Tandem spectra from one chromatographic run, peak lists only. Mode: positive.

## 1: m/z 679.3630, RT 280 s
(679.362 | 999)
(677.197 | 17)
(623.318 | 123)
(622.311 | 5)
(621.307 | 13)
(567.255 | 44)
(566.249 | 13)
(511.193 | 100)
(510.189 | 60)
(509.182 | 14)
(455.131 | 35)
(454.127 | 29)
(453.120 | 10)
(399.068 | 6)
(398.064 | 8)
(337.183 | 7)
(336.182 | 7)
(335.180 | 5)
(281.120 | 8)
(280.118 | 13)
(279.116 | 11)
(272.209 | 7)
(271.208 | 6)
(225.057 | 6)
(224.055 | 12)
(223.053 | 16)
(59.063 | 112)

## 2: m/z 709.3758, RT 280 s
(695.504 | 999)
(695.399 | 56)
(679.363 | 286)
(621.309 | 46)
(580.542 | 25)
(89.116 | 75)
(88.113 | 365)

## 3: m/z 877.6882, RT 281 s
(836.550 | 158)
(819.521 | 27)
(763.588 | 37)
(763.445 | 41)
(736.444 | 23)
(709.414 | 999)
(695.501 | 180)
(679.378 | 53)
(651.538 | 152)
(621.320 | 20)
(621.296 | 44)
(385.272 | 34)
(361.278 | 61)
(337.275 | 49)
(143.154 | 28)

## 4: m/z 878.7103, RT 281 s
(836.612 | 35)
(836.550 | 226)
(819.560 | 21)
(819.507 | 22)
(801.508 | 30)
(763.574 | 24)
(763.549 | 20)
(763.446 | 31)
(736.459 | 44)
(736.429 | 38)
(709.416 | 999)
(695.530 | 55)
(695.496 | 141)
(693.489 | 175)
(679.365 | 56)
(651.541 | 239)
(622.313 | 24)
(622.294 | 29)
(621.351 | 21)
(621.302 | 49)
(385.275 | 24)
(361.285 | 39)
(361.265 | 32)
(337.277 | 75)

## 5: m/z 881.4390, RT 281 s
(878.702 | 41)
(698.630 | 91)
(698.429 | 217)
(698.249 | 77)
(698.027 | 117)
(697.846 | 21)
(697.612 | 92)
(696.503 | 999)
(695.500 | 592)
(694.289 | 53)
(571.285 | 27)
(553.273 | 23)
(399.271 | 55)
(398.268 | 54)
(386.276 | 88)
(385.273 | 93)
(131.085 | 22)

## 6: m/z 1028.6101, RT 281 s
(1028.614 | 29)
(696.507 | 999)
(695.506 | 121)
(638.338 | 90)
(621.309 | 157)
(386.277 | 27)
(385.275 | 25)

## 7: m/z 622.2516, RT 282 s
(620.335 | 47)
(566.251 | 707)
(565.249 | 185)
(510.189 | 999)
(509.186 | 490)
(454.128 | 341)
(453.124 | 232)
(434.159 | 84)
(433.156 | 65)
(398.065 | 73)
(397.061 | 66)
(377.093 | 22)
(336.182 | 225)
(335.179 | 179)
(321.030 | 21)
(298.130 | 30)
(297.126 | 34)
(280.119 | 172)
(279.116 | 205)
(272.210 | 163)
(271.207 | 128)
(244.179 | 28)
(243.175 | 27)
(242.199 | 27)
(241.196 | 24)
(241.063 | 40)
(224.056 | 119)
(223.052 | 189)
(216.147 | 57)
(215.144 | 69)
(214.168 | 22)
(213.165 | 25)
(159.081 | 26)

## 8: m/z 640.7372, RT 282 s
(624.320 | 40)
(623.316 | 999)
(622.315 | 63)
(567.255 | 164)
(566.252 | 49)
(511.192 | 188)
(510.189 | 136)
(509.186 | 30)
(455.129 | 44)
(454.126 | 55)
(453.124 | 23)
(336.181 | 26)
(280.118 | 29)
(279.115 | 25)
(224.056 | 27)
(223.053 | 40)

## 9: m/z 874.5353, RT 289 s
(857.504 | 351)
(856.511 | 196)
(801.424 | 26)
(671.502 | 190)
(597.487 | 999)
(313.274 | 53)

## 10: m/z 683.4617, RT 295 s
(683.465 | 419)
(623.319 | 31)
(458.421 | 999)
(419.314 | 41)
(325.310 | 178)
(174.148 | 64)
(59.063 | 46)

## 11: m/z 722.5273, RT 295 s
(722.529 | 618)
(683.607 | 28)
(683.566 | 57)
(683.463 | 999)
(683.388 | 30)
(623.320 | 96)
(621.315 | 65)
(458.420 | 883)
(440.410 | 23)
(419.315 | 25)
(325.309 | 115)
(184.074 | 172)
(102.128 | 124)

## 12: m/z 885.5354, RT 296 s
(885.539 | 999)
(827.543 | 31)
(826.538 | 773)
(722.533 | 149)
(722.432 | 189)
(700.529 | 640)
(699.526 | 142)
(698.522 | 172)
(683.465 | 108)
(621.310 | 20)
(458.422 | 52)
(419.316 | 17)
(391.286 | 20)
(184.073 | 79)

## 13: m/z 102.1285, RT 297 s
(102.128 | 999)
(74.097 | 21)
(60.083 | 411)
(60.047 | 838)
(58.076 | 17)
(58.067 | 20)
(57.073 | 26)

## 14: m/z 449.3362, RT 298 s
(449.338 | 277)
(397.281 | 21)
(366.374 | 30)
(366.272 | 71)
(301.140 | 613)
(59.063 | 999)

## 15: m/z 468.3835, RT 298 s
(451.417 | 39)
(451.399 | 28)
(449.342 | 890)
(427.369 | 27)
(426.345 | 22)
(397.396 | 21)
(397.368 | 26)
(397.328 | 29)
(397.307 | 26)
(397.285 | 44)
(397.216 | 21)
(366.374 | 50)
(366.267 | 228)
(331.320 | 77)
(301.141 | 999)
(283.177 | 89)
(177.105 | 24)
(133.094 | 29)
(133.081 | 31)
(59.062 | 24)

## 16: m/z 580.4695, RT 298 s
(580.477 | 364)
(563.373 | 71)
(478.449 | 20)
(478.388 | 977)
(478.225 | 41)
(468.407 | 48)
(468.384 | 55)
(468.338 | 51)
(468.316 | 34)
(468.250 | 27)
(460.411 | 54)
(451.426 | 60)
(451.361 | 20)
(449.384 | 67)
(449.339 | 611)
(433.411 | 49)
(429.303 | 26)
(413.322 | 133)
(413.302 | 268)
(397.376 | 25)
(397.334 | 47)
(397.187 | 38)
(366.269 | 103)
(331.318 | 90)
(302.146 | 320)
(301.143 | 999)
(283.173 | 74)
(263.243 | 51)
(133.065 | 242)
(123.120 | 21)
(81.068 | 31)
(59.062 | 161)

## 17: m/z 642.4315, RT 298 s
(625.469 | 118)
(625.428 | 110)
(625.403 | 61)
(625.312 | 46)
(580.563 | 93)
(580.529 | 49)
(580.462 | 401)
(580.401 | 594)
(580.304 | 63)
(563.364 | 86)
(545.374 | 38)
(487.393 | 36)
(478.389 | 989)
(478.247 | 44)
(468.392 | 69)
(468.366 | 86)
(468.339 | 66)
(468.310 | 57)
(451.383 | 150)
(449.354 | 171)
(449.333 | 452)
(429.293 | 109)
(413.320 | 299)
(413.299 | 363)
(397.390 | 48)
(397.315 | 32)
(366.272 | 159)
(331.312 | 52)
(302.142 | 380)
(302.112 | 42)
(301.141 | 999)
(283.170 | 80)
(263.243 | 52)
(177.084 | 38)
(133.065 | 173)
(119.085 | 92)

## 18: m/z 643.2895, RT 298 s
(643.290 | 999)
(641.250 | 14)
(626.458 | 10)
(626.432 | 16)
(625.506 | 5)
(625.410 | 70)
(625.315 | 16)
(580.570 | 14)
(580.539 | 7)
(580.512 | 23)
(580.486 | 27)
(580.457 | 16)
(580.400 | 55)
(580.326 | 6)
(580.286 | 9)
(545.473 | 6)
(478.469 | 6)
(478.439 | 6)
(478.387 | 110)
(468.485 | 6)
(468.392 | 13)
(468.375 | 7)
(468.284 | 7)
(449.339 | 89)
(429.293 | 8)
(413.305 | 97)
(366.263 | 15)
(365.118 | 9)
(331.311 | 7)
(302.144 | 44)
(301.140 | 111)
(283.175 | 11)
(279.238 | 8)
(263.238 | 12)
(59.062 | 6)

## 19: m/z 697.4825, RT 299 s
(691.417 | 167)
(691.366 | 26)
(643.293 | 999)
(638.456 | 77)
(625.408 | 29)
(580.397 | 30)
(514.461 | 53)
(478.384 | 39)
(449.345 | 42)
(413.269 | 436)
(302.142 | 21)
(301.141 | 187)
(59.064 | 25)

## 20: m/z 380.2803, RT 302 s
(363.308 | 25)
(313.334 | 23)
(313.260 | 59)
(313.233 | 31)
(313.159 | 112)
(313.142 | 163)
(261.143 | 21)
(261.114 | 71)
(205.105 | 28)
(205.091 | 142)
(205.078 | 56)
(196.059 | 25)
(195.124 | 64)
(159.015 | 28)
(149.023 | 669)
(102.127 | 999)
(60.082 | 45)

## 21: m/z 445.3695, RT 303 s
(445.370 | 207)
(433.332 | 999)
(433.279 | 50)
(431.950 | 28)
(428.413 | 55)
(416.222 | 24)
(416.206 | 47)
(380.360 | 44)
(380.289 | 28)
(380.268 | 87)
(380.241 | 26)
(313.143 | 70)
(307.195 | 44)
(293.179 | 49)
(289.286 | 38)
(289.179 | 58)
(275.170 | 66)
(275.158 | 22)
(261.146 | 34)
(205.087 | 101)
(193.088 | 21)
(167.035 | 42)
(149.023 | 768)
(139.078 | 54)
(135.085 | 31)
(59.061 | 44)

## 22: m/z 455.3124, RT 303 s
(455.309 | 743)
(445.408 | 36)
(445.387 | 93)
(445.366 | 142)
(445.314 | 132)
(445.276 | 48)
(445.240 | 66)
(436.170 | 36)
(433.378 | 53)
(433.331 | 999)
(433.289 | 36)
(427.353 | 47)
(416.219 | 87)
(414.284 | 35)
(414.267 | 35)
(413.274 | 93)
(395.104 | 34)
(380.369 | 50)
(380.298 | 61)
(380.270 | 133)
(380.222 | 78)
(363.310 | 54)
(313.158 | 116)
(307.301 | 45)
(307.186 | 135)
(293.180 | 102)
(289.182 | 97)
(275.161 | 123)
(251.046 | 54)
(205.083 | 60)
(167.032 | 66)
(165.057 | 66)
(149.024 | 529)
(145.101 | 31)
(139.074 | 60)
(59.064 | 86)

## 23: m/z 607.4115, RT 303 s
(607.407 | 213)
(520.441 | 143)
(520.419 | 108)
(520.375 | 36)
(520.324 | 161)
(520.277 | 54)
(476.361 | 103)
(455.327 | 684)
(455.300 | 333)
(455.231 | 50)
(445.375 | 299)
(433.362 | 33)
(433.329 | 999)
(433.275 | 98)
(417.378 | 64)
(414.249 | 144)
(380.331 | 46)
(380.225 | 61)
(313.309 | 42)
(313.230 | 97)
(313.151 | 56)
(307.192 | 55)
(293.182 | 40)
(279.087 | 26)
(275.174 | 59)
(205.081 | 34)
(177.136 | 21)
(149.021 | 352)
(119.091 | 26)
(59.067 | 32)
(59.062 | 127)

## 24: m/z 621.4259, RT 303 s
(607.528 | 24)
(607.492 | 31)
(607.428 | 65)
(607.391 | 105)
(607.347 | 26)
(603.332 | 32)
(603.290 | 32)
(565.241 | 575)
(520.467 | 34)
(520.421 | 49)
(520.382 | 43)
(520.330 | 34)
(509.179 | 999)
(503.317 | 25)
(455.311 | 304)
(453.119 | 302)
(445.370 | 83)
(445.341 | 51)
(445.269 | 31)
(433.332 | 274)
(433.151 | 32)
(416.213 | 26)
(414.264 | 58)
(397.059 | 74)
(377.096 | 30)
(335.176 | 170)
(307.185 | 48)
(279.116 | 213)
(275.171 | 26)
(271.205 | 150)
(241.195 | 43)
(241.061 | 49)
(223.052 | 270)
(215.143 | 104)
(159.078 | 31)
(59.064 | 48)

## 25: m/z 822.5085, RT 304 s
(817.549 | 999)
(808.575 | 25)
(808.517 | 123)
(800.525 | 119)
(744.461 | 266)
(688.395 | 688)
(675.538 | 552)
(632.330 | 318)
(623.505 | 141)
(621.305 | 51)
(576.270 | 154)
(526.288 | 93)
(470.231 | 104)
(364.191 | 40)
(219.174 | 220)
(184.073 | 58)
(179.107 | 32)
(163.112 | 75)

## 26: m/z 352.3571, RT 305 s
(352.355 | 999)
(335.298 | 23)
(281.225 | 24)
(281.162 | 61)
(207.095 | 65)
(206.098 | 23)
(203.122 | 19)
(156.138 | 18)
(151.028 | 658)
(150.027 | 554)
(149.023 | 358)
(123.033 | 23)
(122.030 | 17)
(121.028 | 15)
(101.061 | 27)
(86.097 | 17)
(74.097 | 76)
(59.062 | 17)
(57.074 | 15)

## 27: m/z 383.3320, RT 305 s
(383.331 | 497)
(352.355 | 999)
(352.229 | 45)
(301.144 | 142)
(281.164 | 55)
(207.093 | 56)
(151.029 | 223)
(150.027 | 204)
(149.023 | 146)
(59.067 | 21)

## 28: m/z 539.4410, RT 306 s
(539.449 | 81)
(522.454 | 28)
(522.421 | 65)
(522.403 | 91)
(491.402 | 71)
(491.371 | 39)
(491.268 | 22)
(474.302 | 32)
(391.286 | 453)
(357.300 | 52)
(352.371 | 23)
(352.352 | 25)
(279.158 | 114)
(252.119 | 47)
(208.129 | 27)
(191.102 | 21)
(167.033 | 86)
(149.096 | 39)
(149.023 | 999)

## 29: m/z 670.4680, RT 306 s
(653.471 | 347)
(653.431 | 127)
(653.373 | 44)
(579.493 | 49)
(579.364 | 93)
(579.303 | 130)
(539.473 | 115)
(539.448 | 29)
(539.410 | 40)
(539.353 | 32)
(539.284 | 42)
(522.424 | 181)
(519.391 | 39)
(519.364 | 120)
(501.357 | 47)
(491.419 | 70)
(491.388 | 117)
(391.285 | 347)
(385.296 | 72)
(383.341 | 44)
(357.297 | 30)
(352.348 | 32)
(301.141 | 999)
(281.129 | 23)
(279.158 | 70)
(252.123 | 45)
(239.232 | 33)
(234.109 | 31)
(206.114 | 23)
(191.113 | 41)
(167.034 | 35)
(149.102 | 25)
(149.023 | 187)
(135.079 | 55)
(123.119 | 34)
(119.085 | 274)

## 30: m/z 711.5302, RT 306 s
(702.518 | 999)
(693.509 | 21)
(670.493 | 34)
(653.502 | 23)
(653.471 | 28)
(391.286 | 34)
(301.140 | 70)
(185.077 | 41)
(184.073 | 448)

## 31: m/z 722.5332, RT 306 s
(722.531 | 919)
(711.511 | 999)
(702.520 | 988)
(693.487 | 47)
(670.483 | 54)
(653.472 | 60)
(519.371 | 32)
(391.281 | 32)
(301.139 | 56)
(185.076 | 27)
(184.072 | 482)

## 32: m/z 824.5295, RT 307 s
(824.539 | 285)
(784.609 | 33)
(784.564 | 64)
(784.497 | 409)
(722.528 | 999)
(722.437 | 70)
(722.379 | 27)
(711.513 | 434)
(704.514 | 23)
(702.561 | 215)
(702.511 | 324)
(695.510 | 92)
(653.411 | 25)
(643.472 | 442)
(599.507 | 42)
(522.422 | 22)
(385.277 | 21)
(184.073 | 184)

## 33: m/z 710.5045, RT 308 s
(710.507 | 999)
(708.245 | 18)
(692.494 | 14)
(417.255 | 21)
(417.163 | 23)
(417.140 | 14)
(353.357 | 190)
(340.358 | 497)
(184.073 | 104)
(149.022 | 13)
(88.113 | 16)

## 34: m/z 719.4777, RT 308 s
(719.469 | 196)
(710.511 | 999)
(710.422 | 65)
(702.445 | 224)
(692.515 | 32)
(496.285 | 34)
(417.154 | 33)
(353.358 | 106)
(340.357 | 289)
(219.173 | 370)
(184.073 | 161)

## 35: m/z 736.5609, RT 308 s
(719.572 | 171)
(719.478 | 251)
(710.512 | 878)
(710.428 | 41)
(710.385 | 41)
(702.448 | 403)
(692.526 | 28)
(692.495 | 42)
(678.505 | 999)
(595.482 | 22)
(496.276 | 58)
(353.360 | 85)
(340.360 | 176)
(219.174 | 627)
(184.073 | 551)

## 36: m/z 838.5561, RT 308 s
(838.556 | 88)
(802.539 | 999)
(736.596 | 42)
(736.538 | 176)
(719.606 | 24)
(719.496 | 33)
(719.466 | 33)
(710.516 | 211)
(702.453 | 94)
(678.506 | 359)
(385.272 | 22)
(340.359 | 23)
(339.288 | 48)
(219.175 | 40)
(184.074 | 271)

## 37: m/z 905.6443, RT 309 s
(900.556 | 203)
(888.573 | 23)
(883.529 | 157)
(876.556 | 426)
(623.505 | 999)

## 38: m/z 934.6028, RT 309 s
(905.518 | 174)
(900.550 | 162)
(883.535 | 103)
(876.554 | 999)
(805.484 | 21)
(749.421 | 38)
(693.362 | 22)
(637.301 | 23)
(623.504 | 622)
(527.302 | 21)
(184.072 | 89)

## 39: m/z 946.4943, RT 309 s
(946.500 | 375)
(934.630 | 460)
(905.517 | 123)
(900.567 | 83)
(883.543 | 55)
(876.557 | 999)
(859.458 | 52)
(805.493 | 21)
(749.424 | 61)
(693.365 | 35)
(637.302 | 25)
(623.505 | 323)
(581.239 | 24)
(531.218 | 126)
(527.302 | 28)
(184.073 | 69)

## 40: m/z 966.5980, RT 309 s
(966.587 | 98)
(946.494 | 754)
(934.629 | 322)
(905.523 | 106)
(900.556 | 74)
(883.527 | 46)
(876.555 | 999)
(859.464 | 120)
(805.498 | 24)
(749.433 | 64)
(731.425 | 23)
(693.360 | 30)
(623.502 | 266)
(531.218 | 367)
(184.074 | 22)

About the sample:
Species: Mus musculus
Genotype: wild type
Time: 1 year old
Material: retinal tissue
Project: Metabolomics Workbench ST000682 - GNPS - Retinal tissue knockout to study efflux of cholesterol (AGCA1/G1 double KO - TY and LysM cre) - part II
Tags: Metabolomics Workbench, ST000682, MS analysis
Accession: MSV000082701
